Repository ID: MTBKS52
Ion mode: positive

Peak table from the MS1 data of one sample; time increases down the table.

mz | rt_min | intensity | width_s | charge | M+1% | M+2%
533.500 | 16.48 | 1.6e1 | 3 | - | - | -
613.193 | 16.48 | 1.5e1 | 4 | - | - | -
236.178 | 16.48 | 7.1e0 | 5 | - | - | -
538.546 | 16.49 | 3.8e1 | 8 | - | - | -
273.174 | 16.49 | 3.1e1 | 3 | - | - | -
182.201 | 16.49 | 2.8e1 | 5 | - | - | -
522.517 | 16.49 | 2.4e1 | 5 | - | - | -
653.691 | 16.49 | 1.8e1 | 4 | - | - | -
573.527 | 16.49 | 1.6e1 | 8 | - | - | -
565.548 | 16.50 | 3.3e1 | 7 | - | - | -
523.512 | 16.50 | 1.9e1 | 3 | - | - | -
631.602 | 16.51 | 2.7e1 | 6 | - | - | -
157.093 | 16.51 | 1.5e1 | 4 | - | - | -
113.019 | 16.51 | 6.1e0 | 4 | - | - | -
662.672 | 16.52 | 3.6e1 | 5 | - | - | -
638.666 | 16.52 | 3.6e1 | 10 | - | - | -
553.560 | 16.52 | 3.5e1 | 5 | - | - | -
569.582 | 16.52 | 2.5e1 | 4 | - | - | -
623.646 | 16.52 | 2.3e1 | 3 | - | - | -
686.643 | 16.52 | 2.1e1 | 5 | - | - | -
675.649 | 16.52 | 1.4e1 | 5 | - | - | -
536.526 | 16.52 | 3.5e1 | 15 | - | - | -
562.547 | 16.52 | 3.2e1 | 7 | - | - | -
611.652 | 16.52 | 1.6e1 | 6 | - | - | -
236.171 | 16.52 | 9.1e0 | 4 | - | - | -
618.597 | 16.53 | 4.3e1 | 9 | - | - | -
674.664 | 16.53 | 3.4e1 | 11 | - | - | -
526.548 | 16.53 | 3.3e1 | 4 | - | - | -
535.501 | 16.53 | 2.4e1 | 3 | - | - | -
243.898 | 16.53 | 2.2e1 | 7 | - | - | -
558.519 | 16.53 | 1.7e1 | 3 | - | - | -
670.631 | 16.53 | 1.6e1 | 5 | - | - | -
489.437 | 16.53 | 1.1e1 | 4 | - | - | -
466.421 | 16.53 | 8.1e0 | 6 | - | - | -
145.983 | 16.53 | 6.1e0 | 5 | - | - | -
660.648 | 16.54 | 3.0e1 | 7 | - | - | -
143.965 | 16.54 | 2.9e1 | 11 | - | - | -
141.003 | 16.54 | 1.7e1 | 8 | - | - | -
732.729 | 16.54 | 1.3e1 | 4 | - | - | -
105.960 | 16.55 | 1.3e1 | 11 | - | - | -
572.511 | 16.56 | 2.6e1 | 5 | - | - | -
537.536 | 16.56 | 2.1e1 | 7 | - | - | -
149.032 | 16.56 | 1.1e1 | 4 | - | - | -
752.750 | 16.56 | 8.6e0 | 4 | - | - | -
513.423 | 16.56 | 7.1e0 | 4 | - | - | -
646.644 | 16.57 | 3.9e1 | 6 | - | - | -
605.587 | 16.57 | 3.7e1 | 6 | - | - | -
273.176 | 16.57 | 3.2e1 | 4 | - | - | -
644.626 | 16.57 | 3.4e1 | 5 | - | - | -
146.987 | 16.57 | 3.4e1 | 22 | - | - | -
621.616 | 16.57 | 3.2e1 | 4 | - | - | -
524.528 | 16.57 | 2.9e1 | 8 | - | - | -
692.697 | 16.57 | 2.6e1 | 7 | - | - | -
686.664 | 16.57 | 1.8e1 | 6 | - | - | -
599.536 | 16.57 | 1.6e1 | 3 | - | - | -
506.466 | 16.57 | 1.2e1 | 6 | - | - | -
691.678 | 16.57 | 1.1e1 | 3 | - | - | -
632.620 | 16.58 | 4.3e1 | 7 | - | - | -
548.530 | 16.58 | 3.1e1 | 10 | - | - | -
273.180 | 16.58 | 3.1e1 | 13 | - | - | -
617.577 | 16.58 | 3.0e1 | 8 | - | - | -
406.337 | 16.58 | 1.6e1 | 4 | - | - | -
526.441 | 16.58 | 1.5e1 | 3 | - | - | -
701.623 | 16.58 | 1.5e1 | 4 | - | - | -
111.527 | 16.58 | 1.0e1 | 2 | - | - | -
638.226 | 16.58 | 9.1e0 | 4 | - | - | -
147.934 | 16.58 | 6.8e0 | 3 | - | - | -
648.646 | 16.59 | 3.5e1 | 3 | - | - | -
526.540 | 16.59 | 2.7e1 | 3 | - | - | -
522.506 | 16.59 | 2.6e1 | 7 | - | - | -
539.550 | 16.59 | 1.8e1 | 4 | - | - | -
610.189 | 16.59 | 1.6e1 | 8 | - | - | -
557.489 | 16.59 | 1.5e1 | 5 | - | - | -
449.382 | 16.59 | 1.0e1 | 4 | - | - | -
593.584 | 16.60 | 3.5e1 | 5 | - | - | -
547.500 | 16.60 | 1.9e1 | 3 | - | - | -
100.512 | 16.60 | 1.6e1 | 3 | - | - | -
529.452 | 16.60 | 1.1e1 | 7 | - | - | -
102.074 | 16.60 | 1.0e1 | 5 | - | - | -
565.558 | 16.61 | 2.4e1 | 6 | - | - | -
645.617 | 16.61 | 1.9e1 | 9 | - | - | -
502.430 | 16.61 | 6.1e0 | 3 | - | - | -
619.600 | 16.62 | 3.5e1 | 6 | - | - | -
706.751 | 16.62 | 1.5e1 | 4 | - | - | -
673.636 | 16.62 | 1.3e1 | 3 | - | - | -
780.741 | 16.62 | 5.1e0 | 5 | - | - | -
588.563 | 16.63 | 2.8e1 | 4 | - | - | -
644.615 | 16.63 | 2.7e1 | 8 | - | - | -
562.556 | 16.63 | 3.0e1 | 6 | - | - | -
103.959 | 16.63 | 2.3e1 | 4 | - | - | -
546.515 | 16.64 | 2.1e1 | 5 | - | - | -
549.503 | 16.64 | 1.9e1 | 6 | - | - | -
355.290 | 16.64 | 1.1e1 | 5 | - | - | -
526.549 | 16.65 | 2.8e1 | 5 | - | - | -
129.993 | 16.65 | 1.2e1 | 9 | - | - | -
259.155 | 16.65 | 7.1e0 | 4 | - | - | -
602.563 | 16.66 | 3.0e1 | 6 | - | - | -
577.553 | 16.66 | 2.4e1 | 3 | - | - | -
555.589 | 16.66 | 2.2e1 | 7 | - | - | -
632.630 | 16.67 | 3.7e1 | 4 | - | - | -
630.610 | 16.67 | 2.6e1 | 5 | - | - | -
113.140 | 16.67 | 9.1e0 | 4 | - | - | -
505.473 | 16.67 | 7.3e0 | 4 | - | - | -
783.585 | 16.68 | 4.4e1 | 4 | - | - | -
648.660 | 16.68 | 4.1e1 | 9 | - | - | -
604.587 | 16.68 | 4.1e1 | 9 | - | - | -
636.661 | 16.68 | 2.9e1 | 6 | - | - | -
508.500 | 16.68 | 2.2e1 | 7 | - | - | -
567.567 | 16.68 | 2.7e1 | 5 | - | - | -
617.584 | 16.68 | 1.8e1 | 4 | - | - | -
670.653 | 16.68 | 1.8e1 | 5 | - | - | -
535.512 | 16.68 | 1.7e1 | 3 | - | - | -
520.499 | 16.68 | 1.6e1 | 5 | - | - | -
470.476 | 16.68 | 8.2e0 | 3 | - | - | -
543.477 | 16.68 | 8.1e0 | 5 | - | - | -
582.602 | 16.69 | 4.1e1 | 9 | - | - | -
540.564 | 16.69 | 2.7e1 | 7 | - | - | -
663.667 | 16.69 | 2.6e1 | 3 | - | - | -
584.506 | 16.69 | 1.3e1 | 4 | - | - | -
590.565 | 16.70 | 3.9e1 | 4 | - | - | -
536.523 | 16.70 | 3.4e1 | 8 | - | - | -
690.698 | 16.70 | 3.1e1 | 4 | - | - | -
574.532 | 16.70 | 2.8e1 | 7 | - | - | -
579.564 | 16.70 | 2.6e1 | 4 | - | - | -
603.590 | 16.70 | 2.2e1 | 3 | - | - | -
651.672 | 16.70 | 1.5e1 | 4 | - | - | -
695.647 | 16.70 | 1.3e1 | 4 | - | - | -
712.680 | 16.70 | 1.3e1 | 8 | - | - | -
715.189 | 16.70 | 1.0e1 | 3 | - | - | -
664.675 | 16.71 | 3.1e1 | 4 | - | - | -
593.598 | 16.71 | 3.1e1 | 7 | - | - | -
677.678 | 16.71 | 1.8e1 | 4 | - | - | -
643.611 | 16.71 | 1.4e1 | 5 | - | - | -
142.110 | 16.71 | 8.1e0 | 3 | - | - | -
562.538 | 16.72 | 3.6e1 | 4 | - | - | -
182.198 | 16.72 | 3.5e1 | 15 | - | - | -
605.576 | 16.72 | 3.2e1 | 6 | - | - | -
591.575 | 16.72 | 2.6e1 | 4 | - | - | -
551.534 | 16.72 | 2.3e1 | 6 | - | - | -
583.596 | 16.72 | 2.2e1 | 5 | - | - | -
693.670 | 16.72 | 1.7e1 | 3 | - | - | -
585.642 | 16.72 | 1.3e1 | 3 | - | - | -
331.214 | 16.72 | 1.1e1 | 4 | - | - | -
646.623 | 16.73 | 3.2e1 | 3 | - | - | -
569.586 | 16.73 | 2.9e1 | 5 | - | - | -
511.515 | 16.73 | 1.2e1 | 4 | - | - | -
658.615 | 16.73 | 2.5e1 | 4 | - | - | -
659.639 | 16.73 | 2.2e1 | 9 | - | - | -
718.720 | 16.73 | 1.7e1 | 4 | - | - | -
613.537 | 16.73 | 1.6e1 | 4 | - | - | -
581.589 | 16.74 | 3.4e1 | 6 | - | - | -
103.962 | 16.74 | 2.1e1 | 11 | - | - | -
625.543 | 16.74 | 2.0e1 | 5 | - | - | -
112.118 | 16.74 | 7.1e0 | 3 | - | - | -
674.657 | 16.75 | 2.8e1 | 2 | - | - | -
623.649 | 16.75 | 2.4e1 | 4 | - | - | -
129.993 | 16.75 | 1.2e1 | 9 | - | - | -
619.458 | 16.75 | 1.0e1 | 4 | - | - | -
111.524 | 16.75 | 5.3e0 | 5 | - | - | -
578.578 | 16.76 | 4.2e1 | 11 | - | - | -
564.560 | 16.76 | 3.9e1 | 7 | - | - | -
279.170 | 16.76 | 2.8e1 | 6 | - | - | -
507.475 | 16.76 | 1.7e1 | 4 | - | - | -
546.497 | 16.76 | 1.4e1 | 5 | - | - | -
250.194 | 16.76 | 1.3e1 | 3 | - | - | -
618.600 | 16.77 | 4.3e1 | 6 | - | - | -
621.620 | 16.77 | 3.1e1 | 11 | - | - | -
660.647 | 16.77 | 2.8e1 | 5 | - | - | -
666.684 | 16.77 | 2.8e1 | 3 | - | - | -
740.705 | 16.77 | 9.1e0 | 7 | - | - | -
652.683 | 16.78 | 2.3e1 | 6 | - | - | -
570.478 | 16.78 | 1.8e1 | 4 | - | - | -
544.504 | 16.78 | 1.1e1 | 5 | - | - | -
136.025 | 16.78 | 1.0e1 | 7 | - | - | -
715.210 | 16.78 | 9.3e0 | 4 | - | - | -
539.189 | 16.79 | 3.8e1 | 4 | - | - | -
610.638 | 16.79 | 3.4e1 | 4 | - | - | -
548.525 | 16.79 | 2.6e1 | 4 | - | - | -
555.580 | 16.79 | 2.3e1 | 6 | - | - | -
493.464 | 16.79 | 1.1e1 | 3 | - | - | -
672.656 | 16.79 | 3.0e1 | 4 | - | - | -
550.194 | 16.79 | 2.6e1 | 4 | - | - | -
217.115 | 16.79 | 2.3e1 | 4 | - | - | -
543.470 | 16.79 | 1.5e1 | 4 | - | - | -
576.554 | 16.80 | 3.3e1 | 6 | - | - | -
542.129 | 16.80 | 2.7e1 | 5 | - | - | -
522.512 | 16.80 | 2.4e1 | 10 | - | - | -
539.533 | 16.80 | 2.0e1 | 5 | - | - | -
703.687 | 16.80 | 1.8e1 | 4 | - | - | -
531.412 | 16.80 | 1.5e1 | 6 | - | - | -
482.475 | 16.80 | 1.5e1 | 9 | - | - | -
552.194 | 16.80 | 1.4e1 | 3 | - | - | -
519.142 | 16.80 | 1.3e1 | 4 | - | - | -
182.197 | 16.81 | 3.3e1 | 9 | - | - | -
111.025 | 16.81 | 2.1e1 | 9 | - | - | -
215.137 | 16.81 | 2.0e1 | 5 | - | - | -
523.517 | 16.81 | 1.8e1 | 4 | - | - | -
650.659 | 16.82 | 4.1e1 | 19 | - | - | -
646.634 | 16.82 | 3.2e1 | 4 | - | - | -
565.568 | 16.82 | 2.3e1 | 2 | - | - | -
520.488 | 16.82 | 1.6e1 | 4 | - | - | -
735.757 | 16.82 | 1.2e1 | 4 | - | - | -
528.563 | 16.82 | 9.0e0 | 4 | - | - | -
600.548 | 16.83 | 2.8e1 | 4 | - | - | -
149.029 | 16.83 | 2.6e1 | 4 | - | - | -
649.652 | 16.83 | 2.2e1 | 10 | - | - | -
521.486 | 16.84 | 1.5e1 | 4 | - | - | -
338.358 | 16.84 | 3.5e1 | 3 | - | - | -
532.490 | 16.84 | 1.9e1 | 6 | - | - | -
612.532 | 16.84 | 1.6e1 | 4 | - | - | -
112.117 | 16.84 | 9.1e0 | 3 | - | - | -
550.549 | 16.85 | 2.8e1 | 4 | - | - | -
563.539 | 16.85 | 2.4e1 | 11 | - | - | -
250.193 | 16.85 | 1.3e1 | 3 | - | - | -
786.784 | 16.85 | 8.1e0 | 5 | - | - | -
650.673 | 16.86 | 4.2e1 | 5 | - | - | -
551.532 | 16.86 | 2.5e1 | 5 | - | - | -
498.507 | 16.86 | 2.2e1 | 7 | - | - | -
506.487 | 16.86 | 1.5e1 | 5 | - | - | -
443.355 | 16.86 | 1.4e1 | 3 | - | - | -
105.961 | 16.86 | 1.2e1 | 3 | - | - | -
527.545 | 16.86 | 1.2e1 | 5 | - | - | -
632.618 | 16.87 | 3.5e1 | 15 | - | - | -
674.664 | 16.87 | 3.0e1 | 6 | - | - | -
581.597 | 16.87 | 2.9e1 | 4 | - | - | -
537.515 | 16.87 | 2.8e1 | 7 | - | - | -
414.285 | 16.87 | 2.5e1 | 3 | - | - | -
534.510 | 16.87 | 2.4e1 | 5 | - | - | -
570.611 | 16.87 | 1.6e1 | 9 | - | - | -
727.692 | 16.87 | 1.0e1 | 3 | - | - | -
568.586 | 16.88 | 4.1e1 | 14 | - | - | -
690.686 | 16.88 | 3.0e1 | 11 | - | - | -
609.621 | 16.88 | 2.6e1 | 6 | - | - | -
526.535 | 16.88 | 2.4e1 | 5 | - | - | -
655.620 | 16.88 | 1.4e1 | 4 | - | - | -
359.248 | 16.88 | 1.3e1 | 7 | - | - | -
550.534 | 16.89 | 3.6e1 | 6 | - | - | -
589.548 | 16.89 | 2.8e1 | 7 | - | - | -
562.534 | 16.90 | 3.2e1 | 12 | - | - | -
567.562 | 16.90 | 2.9e1 | 3 | - | - | -
759.739 | 16.90 | 7.1e0 | 4 | - | - | -
619.603 | 16.90 | 3.7e1 | 9 | - | - | -
512.523 | 16.90 | 2.3e1 | 10 | - | - | -
696.669 | 16.90 | 2.0e1 | 8 | - | - | -
684.657 | 16.90 | 1.9e1 | 4 | - | - | -
129.991 | 16.90 | 1.6e1 | 3 | - | - | -
555.573 | 16.90 | 1.4e1 | 5 | - | - | -
559.495 | 16.90 | 1.3e1 | 5 | - | - | -
621.634 | 16.91 | 3.2e1 | 4 | - | - | -
595.602 | 16.91 | 2.7e1 | 5 | - | - | -
670.635 | 16.91 | 2.4e1 | 4 | - | - | -
718.734 | 16.91 | 1.8e1 | 6 | - | - | -
229.153 | 16.91 | 1.7e1 | 5 | - | - | -
226.969 | 16.91 | 7.1e0 | 6 | - | - | -
662.664 | 16.92 | 3.7e1 | 15 | - | - | -
565.559 | 16.92 | 3.2e1 | 5 | - | - | -
548.526 | 16.92 | 3.0e1 | 5 | - | - | -
564.549 | 16.93 | 4.1e1 | 5 | - | - | -
576.555 | 16.93 | 3.9e1 | 9 | - | - | -
146.991 | 16.93 | 3.3e1 | 6 | - | - | -
630.594 | 16.93 | 3.3e1 | 8 | - | - | -
651.642 | 16.93 | 2.1e1 | 7 | - | - | -
487.375 | 16.93 | 1.9e1 | 6 | - | - | -
103.962 | 16.93 | 1.8e1 | 4 | - | - | -
607.609 | 16.94 | 3.9e1 | 4 | - | - | -
638.666 | 16.94 | 3.6e1 | 5 | - | - | -
672.653 | 16.94 | 3.0e1 | 4 | - | - | -
574.548 | 16.94 | 2.5e1 | 4 | - | - | -
149.033 | 16.94 | 2.2e1 | 5 | - | - | -
642.594 | 16.94 | 2.0e1 | 5 | - | - | -
657.626 | 16.94 | 1.5e1 | 6 | - | - | -
359.242 | 16.94 | 1.5e1 | 3 | - | - | -
610.632 | 16.95 | 3.8e1 | 10 | - | - | -
536.521 | 16.95 | 3.5e1 | 14 | - | - | -
588.565 | 16.95 | 2.8e1 | 4 | - | - | -
603.573 | 16.95 | 2.5e1 | 5 | - | - | -
217.118 | 16.95 | 2.1e1 | 5 | - | - | -
625.629 | 16.95 | 2.1e1 | 6 | - | - | -
124.092 | 16.95 | 1.6e1 | 11 | - | - | -
197.979 | 16.95 | 6.1e0 | 7 | - | - | -
577.567 | 16.95 | 1.9e1 | 5 | - | - | -
569.493 | 16.95 | 1.2e1 | 4 | - | - | -
136.027 | 16.95 | 8.1e0 | 4 | - | - | -
604.600 | 16.96 | 4.3e1 | 5 | - | - | -
647.624 | 16.96 | 2.0e1 | 4 | - | - | -
702.719 | 16.96 | 1.8e1 | 5 | - | - | -
496.500 | 16.97 | 1.7e1 | 4 | - | - | -
171.154 | 16.97 | 1.0e1 | 5 | - | - | -
331.217 | 16.97 | 1.0e1 | 5 | - | - | -
551.537 | 16.98 | 2.5e1 | 4 | - | - | -
103.958 | 16.98 | 2.0e1 | 6 | - | - | -
182.196 | 16.99 | 3.2e1 | 5 | - | - | -
175.152 | 16.99 | 3.1e1 | 2 | - | - | -
341.370 | 16.99 | 2.7e1 | 4 | - | - | -
338.539 | 16.99 | 1.6e1 | 2 | - | - | -
492.455 | 16.99 | 1.2e1 | 7 | - | - | -
312.185 | 17.00 | 1.7e1 | 4 | - | - | -
927.277 | 17.00 | 7.1e0 | 4 | - | - | -
658.632 | 17.01 | 2.7e1 | 10 | - | - | -
574.528 | 17.03 | 3.2e1 | 4 | - | - | -
690.709 | 17.03 | 3.1e1 | 4 | - | - | -
589.560 | 17.03 | 2.2e1 | 5 | - | - | -
756.724 | 17.03 | 9.4e0 | 3 | - | - | -
391.297 | 17.04 | 3.5e1 | 4 | - | - | -
149.029 | 17.04 | 1.7e1 | 6 | - | - | -
696.750 | 17.04 | 8.1e0 | 5 | - | - | -
112.116 | 17.04 | 7.7e0 | 5 | - | - | -
664.679 | 17.05 | 4.1e1 | 6 | - | - | -
560.525 | 17.05 | 3.7e1 | 10 | - | - | -
551.531 | 17.05 | 3.1e1 | 4 | - | - | -
540.559 | 17.05 | 3.0e1 | 10 | - | - | -
710.687 | 17.05 | 2.4e1 | 4 | - | - | -
548.532 | 17.06 | 4.3e1 | 5 | - | - | -
182.200 | 17.06 | 3.4e1 | 7 | - | - | -
692.700 | 17.06 | 3.2e1 | 4 | - | - | -
642.605 | 17.06 | 3.1e1 | 6 | - | - | -
556.594 | 17.06 | 2.0e1 | 5 | - | - | -
612.537 | 17.06 | 1.9e1 | 3 | - | - | -
265.970 | 17.06 | 1.6e1 | 6 | - | - | -
729.717 | 17.06 | 1.4e1 | 6 | - | - | -
603.562 | 17.06 | 2.8e1 | 3 | - | - | -
535.518 | 17.06 | 2.5e1 | 5 | - | - | -
543.470 | 17.06 | 1.7e1 | 3 | - | - | -
136.026 | 17.06 | 8.3e0 | 5 | - | - | -
571.637 | 17.06 | 6.1e0 | 5 | - | - | -
576.547 | 17.07 | 4.0e1 | 4 | - | - | -
633.612 | 17.07 | 3.4e1 | 5 | - | - | -
569.592 | 17.07 | 2.9e1 | 7 | - | - | -
549.531 | 17.07 | 2.7e1 | 3 | - | - | -
541.562 | 17.07 | 1.8e1 | 5 | - | - | -
730.753 | 17.07 | 1.6e1 | 5 | - | - | -
229.148 | 17.07 | 1.5e1 | 3 | - | - | -
585.633 | 17.07 | 1.4e1 | 4 | - | - | -
724.702 | 17.07 | 1.3e1 | 8 | - | - | -
536.530 | 17.08 | 3.7e1 | 15 | - | - | -
589.549 | 17.08 | 3.5e1 | 5 | - | - | -
644.619 | 17.08 | 3.5e1 | 7 | - | - | -
215.133 | 17.08 | 2.7e1 | 5 | - | - | -
598.636 | 17.08 | 2.7e1 | 5 | - | - | -
226.963 | 17.08 | 2.3e1 | 5 | - | - | -
706.720 | 17.08 | 2.3e1 | 7 | - | - | -
217.114 | 17.08 | 2.2e1 | 3 | - | - | -
170.106 | 17.08 | 1.6e1 | 5 | - | - | -
359.241 | 17.08 | 1.4e1 | 5 | - | - | -
472.498 | 17.08 | 1.0e1 | 4 | - | - | -
588.547 | 17.09 | 3.6e1 | 5 | - | - | -
419.321 | 17.09 | 3.3e1 | 5 | - | - | -
631.589 | 17.09 | 2.9e1 | 5 | - | - | -
687.669 | 17.09 | 2.0e1 | 3 | - | - | -
467.451 | 17.09 | 1.0e1 | 3 | - | - | -
475.402 | 17.09 | 6.1e0 | 5 | - | - | -
639.658 | 17.10 | 3.2e1 | 5 | - | - | -
667.617 | 17.10 | 2.9e1 | 3 | - | - | -
399.315 | 17.10 | 1.8e1 | 4 | - | - | -
507.472 | 17.10 | 1.8e1 | 6 | - | - | -
602.570 | 17.11 | 4.2e1 | 6 | - | - | -
537.517 | 17.11 | 2.8e1 | 7 | - | - | -
747.543 | 17.11 | 2.8e1 | 5 | - | - | -
534.502 | 17.11 | 2.5e1 | 4 | - | - | -
657.619 | 17.11 | 2.5e1 | 5 | - | - | -
494.478 | 17.11 | 2.2e1 | 8 | - | - | -
129.993 | 17.11 | 1.8e1 | 10 | - | - | -
715.699 | 17.11 | 1.5e1 | 6 | - | - | -
589.556 | 17.12 | 3.8e1 | 7 | - | - | -
680.496 | 17.12 | 2.8e1 | 5 | 1 | 48 | -
724.702 | 17.12 | 1.3e1 | 8 | - | - | -
616.581 | 17.12 | 4.4e1 | 5 | - | - | -
567.562 | 17.12 | 3.2e1 | 4 | - | - | -
682.658 | 17.12 | 3.0e1 | 6 | - | - | -
712.686 | 17.12 | 1.7e1 | 6 | - | - | -
748.535 | 17.12 | 1.5e1 | 5 | - | - | -
420.332 | 17.12 | 1.3e1 | 5 | - | - | -
105.960 | 17.12 | 1.1e1 | 4 | - | - | -
539.545 | 17.13 | 2.9e1 | 9 | - | - | -
520.497 | 17.13 | 2.8e1 | 11 | - | - | -
601.545 | 17.13 | 2.7e1 | 4 | - | - | -
684.646 | 17.13 | 2.7e1 | 5 | 1 | 47 | -
508.505 | 17.13 | 2.6e1 | 3 | - | - | -
399.325 | 17.13 | 2.6e1 | 3 | - | - | -
599.549 | 17.13 | 2.6e1 | 4 | - | - | -
535.502 | 17.13 | 2.4e1 | 5 | - | - | -
498.513 | 17.13 | 2.2e1 | 5 | - | - | -
734.748 | 17.13 | 2.1e1 | 5 | - | - | -
482.480 | 17.13 | 1.9e1 | 5 | - | - | -
686.231 | 17.13 | 1.5e1 | 6 | - | - | -
480.449 | 17.13 | 1.0e1 | 4 | - | - | -
633.625 | 17.14 | 3.9e1 | 6 | - | - | -
718.726 | 17.14 | 2.9e1 | 6 | - | - | -
532.491 | 17.14 | 2.4e1 | 8 | - | - | -
105.957 | 17.14 | 9.1e0 | 13 | - | - | -
562.539 | 17.15 | 4.4e1 | 14 | - | - | -
526.541 | 17.15 | 3.4e1 | 7 | - | - | -
628.581 | 17.15 | 3.1e1 | 6 | - | - | -
643.602 | 17.15 | 2.8e1 | 5 | - | - | -
506.477 | 17.15 | 2.4e1 | 7 | - | - | -
547.500 | 17.15 | 2.1e1 | 8 | - | - | -
149.940 | 17.15 | 1.0e1 | 5 | - | - | -
500.530 | 17.15 | 1.0e1 | 5 | - | - | -
567.574 | 17.16 | 4.4e1 | 6 | - | - | -
574.539 | 17.16 | 3.9e1 | 10 | - | - | -
